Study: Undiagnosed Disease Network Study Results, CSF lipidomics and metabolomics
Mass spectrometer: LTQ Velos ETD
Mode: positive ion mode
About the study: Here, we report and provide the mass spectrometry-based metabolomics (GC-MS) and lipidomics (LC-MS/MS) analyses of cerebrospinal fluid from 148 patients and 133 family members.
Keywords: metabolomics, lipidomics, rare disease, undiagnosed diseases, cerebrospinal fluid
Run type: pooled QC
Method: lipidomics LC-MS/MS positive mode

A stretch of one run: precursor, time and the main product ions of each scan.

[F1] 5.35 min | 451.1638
++++ (above 70% of base peak): [395.0842]
++ (10-30%): [387.1952; 433.1336]

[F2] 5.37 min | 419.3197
++++ (above 70% of base peak): [191.0898; 192.0957]
+++ (30-70%): [163.1169; 209.1225]
++ (10-30%): [162.1108]
+ (below 10%): [133.0843; 134.0905; 150.0855; 190.0836; 373.3154]

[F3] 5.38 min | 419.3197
++++ (above 70% of base peak): [209.1103]
++ (10-30%): [191.0874; 192.0922; 208.1296; 400.3185; 401.2876]
+ (below 10%): [163.1410; 372.3022; 373.2896; 410.7420]

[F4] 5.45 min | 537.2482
++++ (above 70% of base peak): [369.1827]
++ (10-30%): [447.1715]
+ (below 10%): [181.0265; 319.0983; 396.6906; 423.1384; 479.1978]

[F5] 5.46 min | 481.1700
++++ (above 70% of base peak): [425.1125]
+++ (30-70%): [195.0418]
++ (10-30%): [313.1200; 369.0503; 369.1825; 481.1750]
+ (below 10%): [165.0311; 181.0261; 283.1094]

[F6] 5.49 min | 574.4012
++++ (above 70% of base peak): [481.0603; 507.4467]
+++ (30-70%): [502.4106; 556.3783; 557.3432]
++ (10-30%): [473.4025; 481.9326; 488.3858; 519.1134; 565.9932]

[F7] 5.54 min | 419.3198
++++ (above 70% of base peak): [191.0896; 192.0957]
+++ (30-70%): [163.1168; 209.1223]
++ (10-30%): [162.1106]
+ (below 10%): [133.0842; 190.0835; 208.1161; 372.3096; 373.3150]

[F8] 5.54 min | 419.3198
++++ (above 70% of base peak): [209.1053]
++ (10-30%): [191.1131; 192.1007; 208.2509; 400.3394; 401.3051]
+ (below 10%): [163.0988; 372.3212; 373.3097]

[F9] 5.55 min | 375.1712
++++ (above 70% of base peak): [319.1096]
+++ (30-70%): [263.0470; 375.1725]

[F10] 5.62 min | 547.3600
++++ (above 70% of base peak): [487.1920; 529.3316; 530.3778; 538.1034]
+++ (30-70%): [447.3330]
++ (10-30%): [446.4970; 488.3080; 491.2318; 538.8560]
+ (below 10%): [511.2318]

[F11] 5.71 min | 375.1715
++++ (above 70% of base peak): [319.1094]
+++ (30-70%): [263.0469; 375.1723]

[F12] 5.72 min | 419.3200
++++ (above 70% of base peak): [191.0899; 192.0958; 209.1225]
+++ (30-70%): [163.1170]
++ (10-30%): [162.1109]
+ (below 10%): [133.0843; 134.0906; 190.0838; 372.3098; 373.3156]

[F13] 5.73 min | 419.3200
++++ (above 70% of base peak): [209.1151]
++ (10-30%): [191.1732; 192.1494; 373.3280; 400.3707; 401.2924]
+ (below 10%): [163.1829; 372.3537]

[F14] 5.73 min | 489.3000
++++ (above 70% of base peak): [377.1781]
+++ (30-70%): [376.1754]
++ (10-30%): [320.1128; 321.1156; 375.1677; 433.2405]
+ (below 10%): [319.1106; 432.2336; 489.3026]

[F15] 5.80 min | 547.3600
++++ (above 70% of base peak): [538.2274]
+++ (30-70%): [538.8701]
++ (10-30%): [487.2869]
+ (below 10%): [475.0845; 488.3261; 529.3802; 530.4073]

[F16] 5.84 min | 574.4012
++++ (above 70% of base peak): [520.4914; 524.6701; 556.4231]
+++ (30-70%): [557.4327]
++ (10-30%): [352.0155; 400.8847; 455.7620; 488.2567; 502.7278; 548.4572]

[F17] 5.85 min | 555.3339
++++ (above 70% of base peak): [415.2451; 487.3398; 493.0799; 537.4932; 546.9242]
+++ (30-70%): [273.2996; 448.9045; 483.2257; 525.3582; 538.3954]

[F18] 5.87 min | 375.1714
++++ (above 70% of base peak): [319.1094]
+++ (30-70%): [263.0469; 375.1723]

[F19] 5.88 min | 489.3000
++++ (above 70% of base peak): [377.1786]
+++ (30-70%): [376.1753]
++ (10-30%): [320.1139; 321.1139; 433.2409]
+ (below 10%): [259.8700; 322.6700; 375.1689; 432.2336; 465.0461]

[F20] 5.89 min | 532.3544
++++ (above 70% of base peak): [487.2255; 515.2944]
++ (10-30%): [431.1872]
+ (below 10%): [487.8976]

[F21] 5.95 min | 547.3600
++++ (above 70% of base peak): [538.2881]
+++ (30-70%): [487.2361; 530.4340]
++ (10-30%): [488.2607; 529.3207]
+ (below 10%): [295.7511; 475.4001; 481.0538; 489.3782; 541.2681]

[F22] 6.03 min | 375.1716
++++ (above 70% of base peak): [263.0471; 319.1098]
+++ (30-70%): [375.1728]
++ (10-30%): [320.1136]
+ (below 10%): [264.0507]

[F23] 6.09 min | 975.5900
++++ (above 70% of base peak): [375.1724; 376.1756]
+++ (30-70%): [377.1777; 432.2382]
++ (10-30%): [319.1103; 431.2331; 433.2403]
+ (below 10%): [320.1130; 488.3011]

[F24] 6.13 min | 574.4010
++++ (above 70% of base peak): [481.0668]
+++ (30-70%): [481.8417]
++ (10-30%): [507.4373]
+ (below 10%): [467.0946; 472.5373; 565.3457]

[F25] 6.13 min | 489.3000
++++ (above 70% of base peak): [377.1783]
+++ (30-70%): [376.1755]
++ (10-30%): [375.1548; 433.2433]
+ (below 10%): [280.3026; 319.0865; 320.1128; 321.1152; 329.9919; 472.0962]

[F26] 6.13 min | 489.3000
++++ (above 70% of base peak): [433.1662]
+++ (30-70%): [432.2195]
++ (10-30%): [377.1241; 472.2800]
+ (below 10%): [376.1415; 431.2579; 471.2884]

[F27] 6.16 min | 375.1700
++++ (above 70% of base peak): [319.1094; 375.1721]
++ (10-30%): [263.0468]

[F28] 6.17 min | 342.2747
++++ (above 70% of base peak): [132.0947]
++ (10-30%): [324.2771]
+ (below 10%): [90.0755; 296.3475]

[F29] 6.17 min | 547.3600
++++ (above 70% of base peak): [487.2682]
+++ (30-70%): [479.2550; 481.1361; 529.3610; 530.4924]
++ (10-30%): [462.3882; 488.3632; 515.3141; 533.0641; 538.4849]

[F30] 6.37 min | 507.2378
++++ (above 70% of base peak): [400.0341; 414.7197]
++ (10-30%): [400.7227; 498.8011]
+ (below 10%): [406.2563; 447.0307; 454.3232]

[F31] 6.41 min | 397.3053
++++ (above 70% of base peak): [337.2299]
+++ (30-70%): [271.1461; 290.0145; 379.3001]
++ (10-30%): [338.1573; 339.1586; 341.1462; 354.9025; 380.2493]
+ (below 10%): [296.9749]

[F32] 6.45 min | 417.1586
++++ (above 70% of base peak): [361.0509]
+++ (30-70%): [279.0533]
++ (10-30%): [215.1220; 223.0495; 228.9713; 304.9777; 335.1419]
+ (below 10%): [147.0678; 159.0574; 271.1714]

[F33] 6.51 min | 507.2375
++++ (above 70% of base peak): [498.7797]
++ (10-30%): [499.5497]
+ (below 10%): [383.3193; 400.3086; 414.6711; 447.1918; 449.2929; 454.4054; 489.1919; 496.4906]

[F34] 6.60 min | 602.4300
++++ (above 70% of base peak): [133.0859]
+++ (30-70%): [177.1120]
++ (10-30%): [102.0672; 124.0807; 155.0989; 199.1248; 221.1380]
+ (below 10%): [131.0701; 146.0941; 175.0964]

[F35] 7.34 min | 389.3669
++++ (above 70% of base peak): [389.3678]
+++ (30-70%): [133.1274; 162.1428; 179.1694]
+ (below 10%): [132.1212; 298.3044; 325.3152; 343.3261; 371.3582; 372.3415]

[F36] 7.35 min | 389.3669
++++ (above 70% of base peak): [389.3657]
+++ (30-70%): [133.0949; 343.3189; 371.3535; 372.3464]
++ (10-30%): [162.1486; 179.1644; 325.3320]
+ (below 10%): [88.1164; 298.2683]

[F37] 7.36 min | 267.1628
++++ (above 70% of base peak): [249.2131]
+++ (30-70%): [183.1622; 197.1758; 211.1246; 225.1558]
++ (10-30%): [169.1224; 177.1009; 221.1002; 235.2972; 239.1908]

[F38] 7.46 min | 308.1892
++++ (above 70% of base peak): [267.1688]
++ (10-30%): [129.0035; 171.1091; 176.0966; 218.0619; 285.1223; 290.2196]
+ (below 10%): [102.0246; 291.1999]

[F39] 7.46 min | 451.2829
++++ (above 70% of base peak): [151.0648; 433.3119]
+++ (30-70%): [121.0873; 133.0867; 167.0923; 433.1587]
++ (10-30%): [105.0587; 395.1071; 410.1253; 415.2338]

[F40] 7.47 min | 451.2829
++++ (above 70% of base peak): [433.3847]
++ (10-30%): [257.2647; 283.1801; 391.2198; 393.2243; 409.3645; 410.1836; 415.2839; 434.2944]
+ (below 10%): [395.2273]

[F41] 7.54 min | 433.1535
++++ (above 70% of base peak): [377.0476]
+++ (30-70%): [279.1003; 321.0104; 335.1694]
++ (10-30%): [215.1119; 244.9790; 326.6896]
+ (below 10%): [223.0400; 271.2143]

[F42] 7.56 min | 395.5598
++++ (above 70% of base peak): [95.0861]

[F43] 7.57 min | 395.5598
++++ (above 70% of base peak): [95.0389]
+ (below 10%): [94.0836; 96.0964]

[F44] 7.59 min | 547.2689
++++ (above 70% of base peak): [491.1519; 529.3044]
+++ (30-70%): [530.3748]
+ (below 10%): [281.1842; 457.4203; 487.4242; 489.2593; 490.3114; 511.2552; 515.4105]

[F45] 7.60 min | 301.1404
++++ (above 70% of base peak): [283.1661]
+++ (30-70%): [90.0438; 240.1990]
++ (10-30%): [227.1588; 243.0724; 245.1921; 255.0760; 259.1733; 269.3004; 273.3147]

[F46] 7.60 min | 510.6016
++++ (above 70% of base peak): [192.0958; 210.1288]
+++ (30-70%): [163.1169; 164.1231; 191.0898; 193.1018]
+ (below 10%): [133.0842; 134.0905; 162.1107; 209.1226]

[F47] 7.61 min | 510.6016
++++ (above 70% of base peak): [210.1231]
+++ (30-70%): [192.0714; 464.5593; 491.5906; 492.5337]
++ (10-30%): [163.0998; 191.0782; 193.0599]
+ (below 10%): [209.2458; 211.0788]

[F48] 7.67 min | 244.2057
++++ (above 70% of base peak): [226.1865]
+++ (30-70%): [227.1628]
++ (10-30%): [162.0739; 167.0946; 182.1357; 183.9380; 202.0179]
+ (below 10%): [169.1198; 171.1971; 199.2052]

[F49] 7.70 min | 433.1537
++++ (above 70% of base peak): [377.0377]
+++ (30-70%): [279.0922; 320.9990; 335.1151; 433.1593]
++ (10-30%): [215.0985; 245.0100; 326.6675]
+ (below 10%): [223.0263; 271.2155]

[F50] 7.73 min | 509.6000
++++ (above 70% of base peak): [191.0897; 192.0959]
+++ (30-70%): [163.1170; 209.1224; 210.1288]
++ (10-30%): [162.1107; 164.1232; 193.1020]
+ (below 10%): [190.0836; 321.0287]

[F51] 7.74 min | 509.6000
++++ (above 70% of base peak): [209.0743; 210.0826; 491.5404]
+++ (30-70%): [191.0681; 192.0540; 463.5594]
++ (10-30%): [162.1006; 163.0829]
+ (below 10%): [193.0655; 453.0582]

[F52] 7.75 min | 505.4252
++++ (above 70% of base peak): [188.0706; 189.0765]
+++ (30-70%): [159.0913; 160.0979; 205.1484; 206.1035; 411.2081; 415.3450]
++ (10-30%): [400.9890; 461.5237]

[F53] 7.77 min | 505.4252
++++ (above 70% of base peak): [447.3036]
++ (10-30%): [487.4695; 488.2366]
+ (below 10%): [206.1096; 461.3248; 476.5652]

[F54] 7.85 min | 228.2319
++++ (above 70% of base peak): [88.0784; 116.1583]
+++ (30-70%): [158.1196; 193.2147]
++ (10-30%): [115.1020; 128.0103; 149.1884; 171.1794]
+ (below 10%): [99.9149; 159.1083]

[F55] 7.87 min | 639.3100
++++ (above 70% of base peak): [583.2490]
+++ (30-70%): [527.1866]
++ (10-30%): [394.0899; 395.0918; 526.1841; 582.2460]
+ (below 10%): [337.0240; 338.0272; 393.0865; 639.3118]

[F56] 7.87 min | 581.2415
++++ (above 70% of base peak): [525.1812; 581.2437]
+++ (30-70%): [337.0242; 393.0870]
++ (10-30%): [469.1186; 526.1846]
+ (below 10%): [147.1171; 239.0472; 394.0902; 470.1218]

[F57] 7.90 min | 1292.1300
++++ (above 70% of base peak): [974.4763]
++ (10-30%): [1274.2900; 1275.9388]
+ (below 10%): [978.5656; 1217.5157; 1241.9003]

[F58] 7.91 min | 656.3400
++++ (above 70% of base peak): [639.3439]
++ (10-30%): [600.3643]
+ (below 10%): [506.3596; 599.6259]

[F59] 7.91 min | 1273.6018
++++ (above 70% of base peak): [581.2422]
+++ (30-70%): [525.1764]
++ (10-30%): [393.0877; 637.3053]
+ (below 10%): [120.0004; 453.0603; 526.1602; 543.7970; 755.0106; 1022.5200]

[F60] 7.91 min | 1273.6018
++++ (above 70% of base peak): [637.3271]
+++ (30-70%): [581.2537]
++ (10-30%): [525.2073]

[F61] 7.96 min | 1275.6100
++++ (above 70% of base peak): [638.3019]
+++ (30-70%): [581.2114; 582.2308; 637.2964; 639.2997]
++ (10-30%): [525.1761; 526.1158; 583.2159]
+ (below 10%): [527.2404]

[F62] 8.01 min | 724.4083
++++ (above 70% of base peak): [637.3972; 638.4068]
+++ (30-70%): [665.6568; 706.6342]
++ (10-30%): [441.5386; 469.5242; 471.3540; 639.5812; 656.3054; 660.4131]

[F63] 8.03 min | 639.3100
++++ (above 70% of base peak): [583.2487]
+++ (30-70%): [527.1863]
++ (10-30%): [394.0897; 395.0914; 526.1841; 582.2457; 639.3116]
+ (below 10%): [337.0237; 338.0269; 393.0862]

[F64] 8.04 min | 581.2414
++++ (above 70% of base peak): [525.1806; 581.2430]
+++ (30-70%): [393.0866]
++ (10-30%): [337.0238; 469.1181]
+ (below 10%): [147.1170; 239.0469; 295.1094]

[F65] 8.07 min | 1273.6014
++++ (above 70% of base peak): [581.2432]
++ (10-30%): [525.1849; 637.3049]
+ (below 10%): [337.0230; 393.0846; 469.1067]

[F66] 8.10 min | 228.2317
++++ (above 70% of base peak): [193.2412; 211.2436]
+++ (30-70%): [130.1529]
++ (10-30%): [95.1091; 151.0824; 158.1152; 172.1648; 186.0171]
+ (below 10%): [74.0185; 121.0804]

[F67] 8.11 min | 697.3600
++++ (above 70% of base peak): [637.2143]
++ (10-30%): [625.9875; 638.2693; 659.1896; 688.7428]
+ (below 10%): [639.2697; 660.2711; 679.4365]

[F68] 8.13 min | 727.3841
++++ (above 70% of base peak): [613.2683; 669.3312]
+++ (30-70%): [369.1820]
++ (10-30%): [557.2032]
+ (below 10%): [313.1204; 465.0487; 581.2266; 727.3885]

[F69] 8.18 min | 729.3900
++++ (above 70% of base peak): [614.2713; 670.3356; 671.3392]
+++ (30-70%): [370.1876; 615.2772]
++ (10-30%): [369.1820; 558.2125; 613.2700; 669.3253]
+ (below 10%): [313.1202]

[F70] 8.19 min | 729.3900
++++ (above 70% of base peak): [670.3074]
++ (10-30%): [669.3235; 671.2850]

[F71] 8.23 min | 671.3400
++++ (above 70% of base peak): [369.1828; 370.1862; 614.2725; 615.2761]
+++ (30-70%): [371.1886; 558.2100; 559.2128; 671.3390]
++ (10-30%): [181.0261; 313.1200]

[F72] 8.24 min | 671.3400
++++ (above 70% of base peak): [614.3364]
+++ (30-70%): [615.1909]
++ (10-30%): [613.3669]
+ (below 10%): [369.1879; 370.1425; 558.1616; 559.1765]

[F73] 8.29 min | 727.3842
++++ (above 70% of base peak): [613.2695; 669.3317]
+++ (30-70%): [369.1820]
++ (10-30%): [557.2037]
+ (below 10%): [242.2837; 348.7362; 437.9946; 466.9514; 590.9072; 600.7653]

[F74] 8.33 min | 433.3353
++++ (above 70% of base peak): [205.1053; 206.1113]
+++ (30-70%): [163.1168; 223.1381]
++ (10-30%): [162.1106; 373.3151]
+ (below 10%): [133.1082; 191.1119; 204.0992; 372.3092]

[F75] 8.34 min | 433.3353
++++ (above 70% of base peak): [223.1020]
+++ (30-70%): [401.3318]
++ (10-30%): [205.1518; 206.1324; 373.3227; 400.3647; 415.3431]
+ (below 10%): [372.3435; 414.3492]

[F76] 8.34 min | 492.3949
++++ (above 70% of base peak): [164.1232; 433.2728]
+++ (30-70%): [192.1174]
++ (10-30%): [147.0620; 163.0146; 212.1239; 248.1668; 415.1403; 421.1943; 469.0952]

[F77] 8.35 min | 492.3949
++++ (above 70% of base peak): [492.3886]
++ (10-30%): [433.2725; 434.3049; 447.2744; 464.7052; 473.5132; 474.4770; 475.4363]
+ (below 10%): [463.6572; 483.6530]

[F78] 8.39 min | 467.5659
++++ (above 70% of base peak): [167.0748]
+++ (30-70%): [449.5525]
++ (10-30%): [120.0413; 121.0667]
+ (below 10%): [168.1038; 448.5285]

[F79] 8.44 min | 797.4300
++++ (above 70% of base peak): [637.3058]
+++ (30-70%): [599.2539; 655.3150; 797.4266]
++ (10-30%): [369.1827; 543.1879; 609.2344; 721.3683]
+ (below 10%): [553.1756; 739.3700]

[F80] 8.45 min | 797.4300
++++ (above 70% of base peak): [655.3297; 739.3247]
+++ (30-70%): [637.3075; 721.3340]
++ (10-30%): [369.2936; 712.3459; 713.3629]
+ (below 10%): [609.1501; 737.3214; 761.4732]

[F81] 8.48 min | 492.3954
++++ (above 70% of base peak): [464.4603; 475.3489]
+++ (30-70%): [432.2238; 434.3109; 447.3826; 473.3306; 474.5361]
++ (10-30%): [356.9107; 455.5299; 457.0928]

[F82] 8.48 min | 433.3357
++++ (above 70% of base peak): [205.1054; 206.1115]
+++ (30-70%): [163.1169; 223.1382]
++ (10-30%): [133.1083; 162.1107; 373.3153]
+ (below 10%): [191.1119; 204.0990; 372.3097]

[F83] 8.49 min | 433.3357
++++ (above 70% of base peak): [223.0930]
+++ (30-70%): [401.3280; 415.4716]
++ (10-30%): [205.1151; 206.1184; 373.3201; 400.3410; 414.3954]
+ (below 10%): [133.0790; 372.3009]

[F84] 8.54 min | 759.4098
++++ (above 70% of base peak): [401.2087]
+++ (30-70%): [283.2634]
++ (10-30%): [241.0626; 245.0936; 284.2667; 701.3577]
+ (below 10%): [133.0859; 189.0320; 371.1990]

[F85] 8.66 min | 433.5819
++++ (above 70% of base peak): [415.4998]
+++ (30-70%): [133.0723]
+ (below 10%): [166.0653; 386.7379]

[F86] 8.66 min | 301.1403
++++ (above 70% of base peak): [301.1430]
+ (below 10%): [159.1170; 240.2325]

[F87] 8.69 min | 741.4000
++++ (above 70% of base peak): [522.3187]
+++ (30-70%): [521.3199; 683.3149]
++ (10-30%): [219.1556; 220.1560; 303.1730; 523.3425; 722.5211; 723.5775]
+ (below 10%): [304.1978]

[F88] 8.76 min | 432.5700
++++ (above 70% of base peak): [133.0537]
+ (below 10%): [114.0562; 132.0531]

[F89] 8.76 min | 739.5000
++++ (above 70% of base peak): [739.4996]
+++ (30-70%): [219.1745; 521.3334]
++ (10-30%): [303.1665]
+ (below 10%): [170.0562; 548.2736; 549.2781; 721.4846]

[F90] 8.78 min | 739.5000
++++ (above 70% of base peak): [521.3249]
+++ (30-70%): [219.1273]
++ (10-30%): [303.1581; 522.3177; 655.3283; 721.4777]
+ (below 10%): [220.1009; 681.3512; 682.3168; 722.4830]

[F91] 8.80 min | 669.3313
++++ (above 70% of base peak): [369.1829; 613.2695]
+++ (30-70%): [313.1202; 557.2073; 669.3320]
++ (10-30%): [181.0262; 283.1096]
+ (below 10%): [245.0941; 383.1985; 501.1446]

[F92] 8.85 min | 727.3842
++++ (above 70% of base peak): [669.3557]
+++ (30-70%): [667.4233]
++ (10-30%): [668.5413; 675.3973; 682.1677; 684.5203; 696.0717; 701.6188; 709.5367; 710.6420]

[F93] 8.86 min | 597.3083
++++ (above 70% of base peak): [579.5447]
+++ (30-70%): [537.4373; 539.3438; 580.4941]
++ (10-30%): [455.2250; 512.3640; 534.0854; 561.4006; 578.5504; 589.0855]

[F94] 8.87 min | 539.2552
++++ (above 70% of base peak): [483.1331]
+++ (30-70%): [159.0551; 231.0231]
++ (10-30%): [174.9920; 253.0690]
+ (below 10%): [131.0688]

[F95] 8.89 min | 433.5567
++++ (above 70% of base peak): [133.0831]
+ (below 10%): [114.0662]

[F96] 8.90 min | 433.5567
++++ (above 70% of base peak): [133.0583]
+ (below 10%): [114.0338; 374.2270; 415.4297]

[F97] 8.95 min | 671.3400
++++ (above 70% of base peak): [615.2761]
+++ (30-70%): [369.1827; 370.1860; 371.1886; 558.2101; 559.2123; 614.2720; 671.3384]
++ (10-30%): [181.0261; 314.1238]

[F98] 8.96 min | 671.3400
++++ (above 70% of base peak): [615.2587]
+++ (30-70%): [614.3030]
++ (10-30%): [654.4811]
+ (below 10%): [283.2525; 370.1465; 558.1807; 559.1849; 613.3168; 653.4290; 671.3446]

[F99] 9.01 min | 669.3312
++++ (above 70% of base peak): [369.1824; 613.2686]
+++ (30-70%): [313.1198; 557.2067; 669.3312]
++ (10-30%): [181.0260; 283.1095]
+ (below 10%): [195.0418; 245.0936; 501.1430]

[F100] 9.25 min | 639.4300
++++ (above 70% of base peak): [583.2876]
+++ (30-70%): [354.1915; 355.1940]
++ (10-30%): [165.0312; 353.1880; 527.2310; 582.2849]
+ (below 10%): [298.1282; 301.2113; 526.2228]
